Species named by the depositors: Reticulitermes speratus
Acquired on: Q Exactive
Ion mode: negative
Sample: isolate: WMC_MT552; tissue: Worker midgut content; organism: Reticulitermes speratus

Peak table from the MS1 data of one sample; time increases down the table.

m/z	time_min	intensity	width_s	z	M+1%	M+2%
249.9778	59.19	1.3e6	410	-	-	-
511.7912	59.19	9.3e4	155	-	-	-
572.8872	59.19	4.3e4	68	-	-	-
615.7107	59.23	1.2e5	187	-	-	-
483.8322	59.23	8.8e4	131	-	-	-
453.7860	59.23	4.6e4	35	-	-	-
543.7806	59.27	1.3e5	131	-	-	-
465.7859	59.34	5.4e4	111	1	50	-
306.8588	59.34	4.5e4	14	-	-	-
469.7801	59.38	5.0e5	224	-	-	-
467.7846	59.38	1.2e5	168	-	-	-
556.8396	59.38	4.5e4	151	-	-	-
299.9189	59.42	6.0e4	24	-	-	-
385.0564	59.42	5.8e4	275	-	-	-
309.8560	59.47	7.7e4	249	-	-	-
463.7672	59.47	6.3e4	83	-	-	-
501.7849	59.47	5.7e4	61	-	-	-
584.7448	59.47	4.8e4	72	-	-	-
416.8459	59.47	4.7e4	33	-	-	-
